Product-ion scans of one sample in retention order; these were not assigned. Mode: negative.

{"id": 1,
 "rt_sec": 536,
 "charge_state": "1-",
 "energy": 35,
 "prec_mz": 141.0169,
 "masses": [59.013],
 "heights": [100]}

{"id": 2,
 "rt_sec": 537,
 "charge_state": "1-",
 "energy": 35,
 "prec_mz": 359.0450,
 "masses": [100.040,140.032,168.027,168.077,359.044],
 "heights": [18,4,100,5,7]}

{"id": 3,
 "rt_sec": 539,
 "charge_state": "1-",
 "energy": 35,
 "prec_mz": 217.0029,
 "masses": [59.013,61.988,174.992],
 "heights": [100,6,3]}

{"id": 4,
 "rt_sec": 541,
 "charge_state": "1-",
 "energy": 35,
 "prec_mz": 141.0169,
 "masses": [59.013],
 "heights": [100]}

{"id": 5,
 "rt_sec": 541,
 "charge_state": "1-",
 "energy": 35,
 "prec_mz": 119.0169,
 "masses": [59.013],
 "heights": [100]}

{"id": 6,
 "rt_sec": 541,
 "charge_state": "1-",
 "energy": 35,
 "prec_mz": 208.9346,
 "masses": [59.014,68.995,112.985],
 "heights": [4,100,27]}

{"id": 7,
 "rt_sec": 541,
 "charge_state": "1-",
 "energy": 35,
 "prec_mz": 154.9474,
 "masses": [59.013,93.045],
 "heights": [100,4]}

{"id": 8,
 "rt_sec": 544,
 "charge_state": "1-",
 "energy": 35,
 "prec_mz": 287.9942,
 "masses": [59.013,78.959,96.969,143.951],
 "heights": [100,5,4,4]}

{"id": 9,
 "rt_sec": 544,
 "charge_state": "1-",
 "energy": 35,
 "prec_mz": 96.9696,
 "masses": [76.970,78.959,94.980,96.969],
 "heights": [13,100,3,5]}

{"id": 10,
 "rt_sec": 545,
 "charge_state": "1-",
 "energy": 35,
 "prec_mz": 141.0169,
 "masses": [59.013],
 "heights": [100]}

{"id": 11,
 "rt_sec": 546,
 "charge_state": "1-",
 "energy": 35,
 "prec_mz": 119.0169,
 "masses": [59.013],
 "heights": [100]}

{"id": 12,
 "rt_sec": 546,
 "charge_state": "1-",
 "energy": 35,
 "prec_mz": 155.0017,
 "masses": [59.013],
 "heights": [100]}

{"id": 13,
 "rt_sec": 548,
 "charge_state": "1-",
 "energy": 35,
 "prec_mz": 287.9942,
 "masses": [59.013],
 "heights": [100]}

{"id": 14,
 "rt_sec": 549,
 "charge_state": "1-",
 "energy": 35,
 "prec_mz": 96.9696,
 "masses": [76.970,78.959,79.957,96.969],
 "heights": [14,100,3,6]}

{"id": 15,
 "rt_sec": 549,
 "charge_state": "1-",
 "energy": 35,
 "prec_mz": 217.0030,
 "masses": [59.013,78.959,96.969,174.992],
 "heights": [100,7,5,5]}

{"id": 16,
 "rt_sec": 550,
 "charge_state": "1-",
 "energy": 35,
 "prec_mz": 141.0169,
 "masses": [59.013],
 "heights": [100]}

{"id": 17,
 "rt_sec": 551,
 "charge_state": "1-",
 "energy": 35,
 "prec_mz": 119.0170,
 "masses": [59.013],
 "heights": [100]}

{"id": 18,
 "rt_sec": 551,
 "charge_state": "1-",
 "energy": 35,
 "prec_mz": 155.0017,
 "masses": [59.013],
 "heights": [100]}

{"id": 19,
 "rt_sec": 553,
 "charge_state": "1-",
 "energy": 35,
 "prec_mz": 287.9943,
 "masses": [59.013,143.951],
 "heights": [100,4]}

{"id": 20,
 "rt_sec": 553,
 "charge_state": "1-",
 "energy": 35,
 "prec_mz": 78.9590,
 "masses": [43.832,47.356,49.868,50.728,52.637,54.243,56.202,61.018,78.959],
 "heights": [8,10,8,15,9,9,9,10,100]}

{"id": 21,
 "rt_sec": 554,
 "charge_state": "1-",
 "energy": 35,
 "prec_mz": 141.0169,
 "masses": [59.013],
 "heights": [100]}

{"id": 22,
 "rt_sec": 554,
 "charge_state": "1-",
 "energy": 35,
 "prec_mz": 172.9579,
 "masses": [41.014,58.041,76.970,131.082,154.947],
 "heights": [21,3,4,100,8]}

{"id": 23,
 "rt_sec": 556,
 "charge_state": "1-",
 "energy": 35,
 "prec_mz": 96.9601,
 "masses": [76.970,78.959,78.965,79.957,96.960],
 "heights": [7,53,7,64,100]}

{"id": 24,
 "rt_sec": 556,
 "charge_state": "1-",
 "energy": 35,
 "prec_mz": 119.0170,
 "masses": [59.013],
 "heights": [100]}

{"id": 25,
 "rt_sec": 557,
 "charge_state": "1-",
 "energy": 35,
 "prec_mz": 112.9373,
 "masses": [68.995],
 "heights": [100]}

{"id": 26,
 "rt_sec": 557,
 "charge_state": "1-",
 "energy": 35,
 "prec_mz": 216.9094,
 "masses": [59.013,96.960],
 "heights": [6,100]}

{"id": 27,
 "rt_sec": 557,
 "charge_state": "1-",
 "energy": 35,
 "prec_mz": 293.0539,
 "masses": [96.960,136.089,193.159,220.146,221.154,236.105],
 "heights": [100,5,7,6,12,5]}

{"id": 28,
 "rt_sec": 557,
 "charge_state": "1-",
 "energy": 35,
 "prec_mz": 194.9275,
 "masses": [60.053,88.015,88.048,89.021,89.054,96.960,112.015,113.021,114.027],
 "heights": [4,6,8,13,3,100,5,12,9]}

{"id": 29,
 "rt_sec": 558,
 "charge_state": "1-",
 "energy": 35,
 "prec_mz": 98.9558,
 "masses": [79.957,81.953,98.955],
 "heights": [4,62,100]}

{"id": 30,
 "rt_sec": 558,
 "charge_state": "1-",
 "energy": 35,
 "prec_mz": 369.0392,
 "masses": [96.960,194.927],
 "heights": [100,13]}

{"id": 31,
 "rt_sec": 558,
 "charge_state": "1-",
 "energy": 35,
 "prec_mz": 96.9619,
 "masses": [79.957,96.960],
 "heights": [57,100]}

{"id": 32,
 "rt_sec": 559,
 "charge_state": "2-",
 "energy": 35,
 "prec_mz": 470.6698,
 "masses": [96.009,128.035,137.071,141.066,167.046,185.056,265.129,283.140,284.143,397.183,452.657,461.663,462.162,470.668],
 "heights": [10,68,14,37,16,79,50,71,10,41,13,56,23,100]}

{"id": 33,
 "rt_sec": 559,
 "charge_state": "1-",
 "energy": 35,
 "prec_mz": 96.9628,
 "masses": [79.957,96.960],
 "heights": [58,100]}

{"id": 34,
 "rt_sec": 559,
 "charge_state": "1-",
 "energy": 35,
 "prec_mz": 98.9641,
 "masses": [79.957,81.953,98.964],
 "heights": [8,100,36]}

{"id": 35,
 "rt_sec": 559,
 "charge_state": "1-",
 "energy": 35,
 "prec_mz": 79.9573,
 "masses": [51.084,56.522,62.133,67.764,67.766,77.035],
 "heights": [100,93,93,88,96,96]}

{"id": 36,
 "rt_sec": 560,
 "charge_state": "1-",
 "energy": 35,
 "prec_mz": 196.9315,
 "masses": [59.013,60.053,76.970,80.965,89.021,96.960,98.955,98.964,113.021,116.032,116.928,119.016,178.983],
 "heights": [100,4,7,7,5,36,34,5,4,3,4,10,4]}

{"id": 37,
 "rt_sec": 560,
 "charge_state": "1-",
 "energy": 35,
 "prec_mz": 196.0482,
 "masses": [42.967,45.038,45.938,59.013,88.015,88.048,89.018,89.021,89.051,90.024,96.960,113.018,114.024,115.030],
 "heights": [27,31,30,45,39,37,40,84,52,66,67,56,100,66]}

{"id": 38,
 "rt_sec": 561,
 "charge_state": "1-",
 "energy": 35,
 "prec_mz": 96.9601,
 "masses": [76.970,78.959,79.957,96.960],
 "heights": [2,21,56,100]}

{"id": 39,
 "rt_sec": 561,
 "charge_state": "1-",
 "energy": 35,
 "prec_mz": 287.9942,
 "masses": [59.013,96.960,143.951],
 "heights": [100,5,3]}

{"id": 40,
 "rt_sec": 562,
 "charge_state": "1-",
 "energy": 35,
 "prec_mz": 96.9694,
 "masses": [76.970,78.959,79.957],
 "heights": [8,70,100]}

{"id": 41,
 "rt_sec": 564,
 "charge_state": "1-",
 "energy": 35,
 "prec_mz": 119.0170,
 "masses": [59.013],
 "heights": [100]}

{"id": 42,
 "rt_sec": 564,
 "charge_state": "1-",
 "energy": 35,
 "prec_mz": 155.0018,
 "masses": [59.013],
 "heights": [100]}

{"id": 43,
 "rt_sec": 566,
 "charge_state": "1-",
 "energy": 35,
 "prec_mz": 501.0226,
 "masses": [64.952,86.934,96.960,141.994,173.966,260.998],
 "heights": [17,3,4,18,62,100]}

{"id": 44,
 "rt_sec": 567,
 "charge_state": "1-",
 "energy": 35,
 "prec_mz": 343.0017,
 "masses": [59.014,63.944,64.952,68.995,74.007,86.934,112.985,141.994,173.966,260.998,283.264],
 "heights": [4,23,85,13,7,32,14,49,100,49,4]}

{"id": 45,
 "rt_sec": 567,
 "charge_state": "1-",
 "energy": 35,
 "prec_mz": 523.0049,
 "masses": [64.952,74.007,86.024,86.934,117.996,120.012,141.994,151.984,173.966,239.016,260.998],
 "heights": [22,26,6,4,4,76,27,12,80,75,100]}

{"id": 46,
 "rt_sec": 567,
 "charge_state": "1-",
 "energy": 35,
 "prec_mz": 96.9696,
 "masses": [76.970,78.959,79.957],
 "heights": [10,100,34]}

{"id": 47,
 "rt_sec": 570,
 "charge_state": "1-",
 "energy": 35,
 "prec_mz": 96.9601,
 "masses": [76.970,78.959,79.957,96.960],
 "heights": [8,100,19,36]}

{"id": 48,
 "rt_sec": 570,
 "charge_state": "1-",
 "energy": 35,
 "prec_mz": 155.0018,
 "masses": [59.013],
 "heights": [100]}

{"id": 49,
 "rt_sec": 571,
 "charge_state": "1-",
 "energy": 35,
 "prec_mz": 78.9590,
 "masses": [41.139,42.092,50.619,50.728,60.017,61.018,65.062,65.460,78.959],
 "heights": [11,14,15,20,20,12,11,11,100]}

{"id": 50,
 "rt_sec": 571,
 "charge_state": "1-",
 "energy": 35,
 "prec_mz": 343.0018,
 "masses": [63.944,64.952,68.995,74.007,78.959,86.934,112.985,141.994,173.966,200.955,260.998,283.263,301.309],
 "heights": [21,76,11,6,8,24,16,58,100,3,54,5,3]}

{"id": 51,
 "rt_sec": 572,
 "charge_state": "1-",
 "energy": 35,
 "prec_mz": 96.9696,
 "masses": [76.970,78.959,79.957,96.969],
 "heights": [9,100,13,5]}

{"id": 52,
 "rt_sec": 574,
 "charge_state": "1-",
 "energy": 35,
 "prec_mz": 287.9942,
 "masses": [59.013,68.995,112.985,143.951,203.973],
 "heights": [100,5,4,3,3]}

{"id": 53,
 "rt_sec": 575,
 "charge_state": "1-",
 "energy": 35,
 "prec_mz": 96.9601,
 "masses": [76.970,78.959,79.957,96.960],
 "heights": [8,100,11,17]}

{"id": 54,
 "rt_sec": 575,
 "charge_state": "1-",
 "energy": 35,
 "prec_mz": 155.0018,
 "masses": [59.013],
 "heights": [100]}

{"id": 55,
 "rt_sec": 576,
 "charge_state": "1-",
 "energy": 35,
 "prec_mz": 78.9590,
 "masses": [42.560,44.073,45.534,50.728,54.643,55.209,60.017,60.863,61.007,61.018,62.964,67.600,78.959],
 "heights": [12,14,11,14,12,12,14,12,12,25,12,12,100]}

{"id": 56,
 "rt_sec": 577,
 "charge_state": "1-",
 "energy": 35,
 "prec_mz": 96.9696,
 "masses": [76.970,78.959,79.957,96.969],
 "heights": [8,100,9,5]}

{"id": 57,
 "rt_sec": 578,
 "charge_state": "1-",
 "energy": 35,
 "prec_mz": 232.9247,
 "masses": [59.013,76.970,154.947,172.957,214.913],
 "heights": [100,3,15,5,5]}

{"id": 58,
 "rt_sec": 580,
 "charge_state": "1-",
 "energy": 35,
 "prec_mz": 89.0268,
 "masses": [41.003,43.019,89.024],
 "heights": [26,100,52]}

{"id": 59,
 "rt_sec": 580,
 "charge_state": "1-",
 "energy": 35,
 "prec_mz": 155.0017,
 "masses": [59.013],
 "heights": [100]}

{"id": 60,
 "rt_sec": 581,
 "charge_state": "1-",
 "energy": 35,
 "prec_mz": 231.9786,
 "masses": [59.013],
 "heights": [100]}

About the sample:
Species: Homo sapiens
Instrument: Thermo Orbitrap Fusion Lumos Tribrid
Method: HILIC negative
Clinical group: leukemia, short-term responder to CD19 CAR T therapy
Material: bone marrow serum
Time: day 28 after CAR T infusion
Treatment: CD19 CAR T cell therapy
This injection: sample source: Bone marrow serum
Dataset: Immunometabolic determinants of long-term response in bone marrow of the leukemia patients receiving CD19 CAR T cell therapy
